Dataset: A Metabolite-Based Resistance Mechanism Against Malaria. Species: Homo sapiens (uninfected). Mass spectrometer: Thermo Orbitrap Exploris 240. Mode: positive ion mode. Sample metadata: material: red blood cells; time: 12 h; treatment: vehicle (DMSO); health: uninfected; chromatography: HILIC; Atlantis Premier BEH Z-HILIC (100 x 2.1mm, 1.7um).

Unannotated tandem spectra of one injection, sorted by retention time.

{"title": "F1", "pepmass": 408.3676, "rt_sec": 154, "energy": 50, "mz": [53.0574, 94.8859, 153.8339, 240.0683], "rel": [8252, 8745, 10000, 8774]}

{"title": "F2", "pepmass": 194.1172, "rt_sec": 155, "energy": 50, "mz": [58.0651, 107.0490, 135.0435, 194.1171], "rel": [3337, 2632, 10000, 8257]}

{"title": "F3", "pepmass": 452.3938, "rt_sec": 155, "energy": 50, "mz": [157.0298, 339.3056], "rel": [9155, 10000]}

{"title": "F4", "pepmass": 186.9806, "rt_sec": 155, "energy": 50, "mz": [78.2690, 80.5640, 107.9500, 150.5215], "rel": [9990, 10000, 9839, 9517]}

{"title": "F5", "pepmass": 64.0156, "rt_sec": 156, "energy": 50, "mz": [48.0133, 59.0917], "rel": [9829, 10000]}

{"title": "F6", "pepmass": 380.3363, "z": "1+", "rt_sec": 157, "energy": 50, "mz": [50.7941, 61.8753, 83.5747, 123.8030, 259.6483, 333.6653, 363.3985], "rel": [9033, 8867, 8940, 9863, 10000, 9932, 9766]}

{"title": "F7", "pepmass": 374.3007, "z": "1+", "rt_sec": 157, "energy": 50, "mz": [52.8096, 63.3717, 84.5095, 86.6907, 92.5478, 95.1014, 149.5049, 156.0447, 164.8071, 197.4014], "rel": [6626, 6719, 6626, 7646, 7104, 10000, 8540, 6680, 7407, 7002]}

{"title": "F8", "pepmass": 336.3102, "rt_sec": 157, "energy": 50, "mz": [66.1079, 81.1078, 84.0536, 156.3108, 206.7872, 236.4806], "rel": [8677, 9072, 8174, 10000, 8521, 9019]}

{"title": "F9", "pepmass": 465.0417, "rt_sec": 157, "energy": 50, "mz": [54.8607, 60.3142, 75.2280, 94.2663, 117.7004, 329.0034], "rel": [6001, 5176, 5820, 5312, 5181, 10000]}

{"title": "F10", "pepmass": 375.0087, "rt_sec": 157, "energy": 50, "mz": [53.6940, 101.3191, 157.5553, 211.9835, 226.5161, 242.9595, 329.0043], "rel": [4717, 3989, 4133, 7910, 5103, 4731, 10000]}

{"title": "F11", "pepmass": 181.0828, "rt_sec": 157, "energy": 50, "mz": [45.0446, 48.1617], "rel": [10000, 1672]}

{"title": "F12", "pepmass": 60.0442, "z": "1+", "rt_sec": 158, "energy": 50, "mz": [42.0337, 43.0178, 60.0443], "rel": [104, 3132, 10000]}

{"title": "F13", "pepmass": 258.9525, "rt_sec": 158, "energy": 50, "mz": [127.0934, 167.0735, 174.8492], "rel": [5034, 10000, 4775]}

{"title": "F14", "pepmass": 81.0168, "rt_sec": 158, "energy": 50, "mz": [43.7466, 46.6432, 63.0067, 65.9937, 81.0169], "rel": [795, 822, 1361, 2201, 10000]}

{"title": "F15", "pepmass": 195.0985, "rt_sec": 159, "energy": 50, "mz": [45.0334, 89.0599, 133.0855, 186.2310], "rel": [10000, 3662, 1160, 1237]}

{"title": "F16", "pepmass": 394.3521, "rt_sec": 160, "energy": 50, "mz": [52.8206, 95.8556, 99.4456, 264.4142, 276.8479], "rel": [10000, 7378, 8428, 8950, 7676]}

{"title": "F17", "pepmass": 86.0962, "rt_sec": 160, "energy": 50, "mz": [48.9917, 54.9013, 58.0652, 86.0965], "rel": [1479, 1547, 2206, 10000]}

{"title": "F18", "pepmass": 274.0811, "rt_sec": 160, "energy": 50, "mz": [81.9653, 81.9713, 137.0464, 138.0493, 257.0947], "rel": [3240, 2712, 8638, 10000, 3291]}

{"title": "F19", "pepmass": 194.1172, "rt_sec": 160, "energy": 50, "mz": [58.0652, 107.0494, 135.0441, 194.1173], "rel": [4497, 2576, 10000, 7056]}

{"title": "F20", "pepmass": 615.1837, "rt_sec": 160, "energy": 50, "mz": [75.0096, 93.9469, 164.0700, 224.7599, 329.6600, 410.6963, 482.1338, 496.1528, 497.1528, 556.1743, 615.1849], "rel": [1085, 1153, 1155, 1140, 1218, 1106, 1666, 4160, 5835, 5938, 10000]}

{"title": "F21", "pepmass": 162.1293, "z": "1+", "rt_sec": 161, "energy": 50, "mz": [42.0672, 44.0495, 100.1122, 113.0190, 118.1232, 162.1299], "rel": [3196, 6074, 8818, 2842, 3127, 10000]}

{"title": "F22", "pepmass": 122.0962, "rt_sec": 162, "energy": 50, "mz": [45.3359, 71.6445, 122.0962], "rel": [542, 691, 10000]}

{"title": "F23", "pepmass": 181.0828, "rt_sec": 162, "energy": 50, "mz": [41.3675, 44.2903, 45.0448, 94.5801, 115.9828, 126.4264], "rel": [2245, 2067, 10000, 2233, 2103, 2217]}

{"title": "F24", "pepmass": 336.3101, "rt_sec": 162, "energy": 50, "mz": [74.7334, 101.4635, 102.2379, 109.6217, 127.9176, 132.3240, 295.0381], "rel": [8311, 8066, 10000, 8691, 7964, 7876, 7983]}

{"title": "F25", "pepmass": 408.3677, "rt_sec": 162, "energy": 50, "mz": [54.2912, 66.5085, 66.9901, 90.1819, 96.4026, 126.2715, 358.3990], "rel": [8677, 9150, 9033, 8320, 9810, 8096, 10000]}

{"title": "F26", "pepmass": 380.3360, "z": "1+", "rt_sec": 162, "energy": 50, "mz": [57.0119, 67.7937, 80.3426, 94.3112, 98.0349, 202.3983], "rel": [10000, 9907, 9004, 9292, 9448, 9155]}

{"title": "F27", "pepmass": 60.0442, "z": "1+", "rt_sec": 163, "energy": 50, "mz": [42.0338, 43.0178, 60.0443], "rel": [123, 3142, 10000]}

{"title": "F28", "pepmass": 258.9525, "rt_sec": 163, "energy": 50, "mz": [63.4161, 156.6716, 167.0734], "rel": [3850, 4414, 10000]}

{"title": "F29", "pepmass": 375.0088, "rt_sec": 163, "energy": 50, "mz": [108.8855, 137.0458, 211.9836, 329.0065], "rel": [5967, 9556, 10000, 6948]}

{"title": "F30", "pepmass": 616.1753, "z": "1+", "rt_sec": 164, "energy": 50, "mz": [467.0963, 468.1024, 481.1112, 482.1185, 483.1257, 496.1339, 497.1417, 498.1496, 557.1626, 616.1755], "rel": [211, 472, 225, 634, 1306, 325, 4116, 6387, 6440, 10000]}
